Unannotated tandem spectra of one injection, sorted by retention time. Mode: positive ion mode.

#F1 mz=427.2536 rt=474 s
164.990 287
179.005 547
180.005 108
180.984 446
182.999 219
195.000 454
195.999 96
196.980 264
197.016 980
198.014 173
198.994 580
199.993 78
200.990 73
210.994 266
211.998 74
213.010 960
214.009 162
214.990 502
215.989 74
217.002 153
229.005 783
230.005 136
231.012 122
233.000 232
247.014 325
247.068 116
261.081 63
263.065 152
265.077 581
266.078 104
279.093 142
281.072 374
282.071 61
297.066 103
424.451 67
427.255 999

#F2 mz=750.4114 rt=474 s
117.097 66
175.138 37
709.384 999
710.388 551
711.386 408
712.381 156
713.384 34

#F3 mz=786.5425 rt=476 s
117.095 83
175.137 46
186.127 17
215.148 16
233.173 26
291.220 16
389.254 22
784.184 14
786.542 999

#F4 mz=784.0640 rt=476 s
117.096 999
175.135 800
186.130 595
233.181 407

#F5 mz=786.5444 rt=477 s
87.052 10
117.096 68
175.137 69
176.141 8
186.128 31
215.146 8
233.178 31
234.183 9
313.200 17
389.251 10
429.284 12
505.329 8
603.416 8
621.424 13
786.543 999

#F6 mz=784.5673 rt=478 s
87.051 149
99.085 148
115.081 164
117.096 959
157.105 141
175.137 999
186.128 334
215.148 203
233.177 461
244.171 176
291.224 206
313.200 216
389.253 218

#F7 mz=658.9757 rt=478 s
99.085 332
136.067 579
157.128 999
175.136 401
215.168 309

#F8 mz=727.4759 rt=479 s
87.050 91
117.097 23
200.128 39
203.133 68
341.198 25
685.447 27
704.478 43
725.492 37
727.474 999

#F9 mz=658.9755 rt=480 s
136.064 631
157.127 999
233.183 381

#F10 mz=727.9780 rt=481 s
87.048 110
200.127 32
203.134 86
704.467 37
704.968 56
705.466 28
727.978 999

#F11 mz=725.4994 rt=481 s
87.049 999
117.095 306
203.132 224
341.193 230
685.453 245
704.969 428

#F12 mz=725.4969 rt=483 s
87.049 999
722.481 394

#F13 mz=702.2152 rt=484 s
73.053 78
91.063 25
149.048 61
167.060 95
207.036 25
223.067 436
224.068 93
225.047 124
226.047 27
267.002 34
281.054 102
285.012 250
286.013 58
287.011 45
297.087 124
298.086 38
299.064 474
300.063 108
301.063 72
341.019 81
342.020 28
355.072 999
356.073 334
357.070 194
358.068 36
359.031 404
360.031 121
361.028 71
371.103 295
372.105 99
373.092 81
429.092 221
430.092 98
431.089 59
445.123 90
446.123 37

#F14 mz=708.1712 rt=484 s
167.059 135
223.068 207
224.067 137
225.058 159
226.061 56
227.044 102
283.055 52
285.013 154
286.015 79
287.010 107
288.014 69
299.065 237
300.067 202
301.062 350
302.062 115
303.059 78
343.018 81
355.073 275
356.071 327
357.071 685
358.070 386
359.030 138
359.066 142
360.030 171
361.028 267
362.028 106
363.025 85
371.103 88
372.107 97
373.096 134
374.101 95
375.090 52
430.095 76
431.091 155
432.094 104
708.170 999

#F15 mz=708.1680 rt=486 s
87.051 74
167.058 68
223.067 201
224.071 190
225.063 300
226.046 67
285.014 132
286.010 93
287.015 88
288.012 70
298.088 75
299.065 128
300.064 185
301.060 186
302.062 106
343.021 81
355.073 280
356.072 437
357.072 446
358.070 412
359.031 155
359.061 199
360.042 92
361.027 171
362.029 90
371.107 73
372.104 81
373.100 197
374.099 117
430.090 101
431.093 128
432.095 112
433.092 77
705.480 64
706.489 108
708.171 999

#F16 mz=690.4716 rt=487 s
157.126 76
190.906 57
686.804 61
687.141 171
687.471 138
687.799 84
690.473 999

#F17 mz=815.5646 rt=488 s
115.079 19
117.094 56
157.114 21
175.137 44
176.140 19
186.124 23
215.154 17
233.177 40
291.217 23
487.326 18
815.564 999

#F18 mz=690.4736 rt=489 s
99.085 21
157.128 48
190.902 22
686.794 37
687.135 78
687.475 99
687.821 24
688.139 19
690.474 999

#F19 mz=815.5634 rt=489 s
115.078 16
117.095 72
175.136 51
186.131 39
233.175 24
291.222 13
815.565 999

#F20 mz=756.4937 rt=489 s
87.050 154
175.140 50
203.132 49
733.501 27
756.494 999

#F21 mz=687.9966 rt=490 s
157.127 999
190.902 306
355.072 162
685.438 212
686.127 178
686.460 323

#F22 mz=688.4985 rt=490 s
87.048 96
99.084 109
117.097 115
157.125 422
186.126 100
190.905 193
669.966 100
686.449 183
686.808 999

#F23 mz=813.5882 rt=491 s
117.095 999
157.111 131
175.138 523
186.129 131
215.151 280
233.180 332
234.178 176
255.158 160
273.190 130
291.221 251
313.200 272
389.254 209
447.296 125
505.337 133

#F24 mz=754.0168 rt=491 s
87.050 999
709.385 541
710.377 333
711.372 568
712.390 303

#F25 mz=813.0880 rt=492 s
115.080 308
117.096 999
157.109 266
175.137 815
233.179 489
291.218 266
371.243 202
505.336 242

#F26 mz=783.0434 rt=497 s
87.052 999

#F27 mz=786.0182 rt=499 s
87.049 188
203.133 64
284.815 55
786.019 999

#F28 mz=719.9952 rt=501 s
115.081 28
157.127 96
495.269 101
551.333 71
552.332 33
607.389 100
608.388 51
663.453 77
664.455 26
719.996 999

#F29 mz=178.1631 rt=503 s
91.063 55
135.107 101
148.120 72
149.123 999
150.127 103
178.163 576

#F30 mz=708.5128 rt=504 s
157.126 80
357.067 66
439.201 91
495.267 521
496.277 185
551.326 648
552.333 340
553.341 53
607.329 55
607.392 999
608.396 448
609.397 88
663.456 997
664.457 525
665.461 105
704.973 271
705.480 327
705.975 103
706.151 521
706.492 751
706.822 389
708.516 52

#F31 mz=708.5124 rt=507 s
233.176 58
439.205 108
440.214 48
495.267 743
496.265 216
497.275 47
551.329 954
552.336 452
553.331 75
607.393 999
608.393 451
609.394 56
663.456 854
664.463 305
665.458 134
704.977 103
705.448 72
705.475 69
705.802 55
706.152 890
706.486 804
706.819 415
708.513 49

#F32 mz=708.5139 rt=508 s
186.128 44
439.206 92
495.164 53
495.271 605
496.271 253
551.328 777
552.331 391
553.341 61
607.338 65
607.392 999
608.394 335
609.397 85
663.454 831
664.458 432
665.465 123
705.473 74
706.155 787
706.488 872
706.822 509

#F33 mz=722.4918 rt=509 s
495.271 411
496.273 88
497.272 40
551.328 419
552.331 119
607.391 276
608.397 113
663.456 320
664.457 139
665.458 45
685.438 999
686.442 205
719.490 98
719.995 84

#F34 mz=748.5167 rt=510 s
157.125 95
300.064 41
301.059 39
551.339 52
608.385 51
748.517 999

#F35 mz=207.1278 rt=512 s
66.040 64
83.065 487
84.072 58
107.068 55
124.092 273
148.091 999
149.093 70
165.116 434
166.105 116

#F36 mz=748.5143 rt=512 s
157.128 82
748.515 999

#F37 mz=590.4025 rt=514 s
117.096 41
587.551 471
588.393 69
588.479 35
588.555 337
588.885 35
590.404 999

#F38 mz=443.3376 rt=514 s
352.683 122
353.186 82
353.679 58
354.181 47
399.238 89
443.336 999

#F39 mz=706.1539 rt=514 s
117.093 160
186.125 65
223.066 83
299.063 109
355.072 134
356.073 80
357.068 104
359.036 69
360.037 79
429.093 73
495.268 193
551.331 201
607.396 363
608.390 76
663.452 328
664.457 96
704.472 165
706.147 999

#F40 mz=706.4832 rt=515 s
117.096 70
223.070 80
225.045 48
255.163 42
300.064 75
301.057 56
355.076 79
356.073 69
357.069 48
431.095 44
447.294 48
495.269 114
551.329 117
552.333 43
607.387 127
608.403 48
663.449 171
664.452 52
704.469 132
704.966 71
706.488 999

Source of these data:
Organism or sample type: Staphylococcus aureus
Acquired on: maXis
Preparation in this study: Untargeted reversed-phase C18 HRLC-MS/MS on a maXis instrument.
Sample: method: RP-C18 untargeted HRLC-MS/MS, maXis; medium: CA-MHB
Study: UCSD U01 iARM Set01 COM01 CA-MHB Metabolomics Untargeted RP-C18
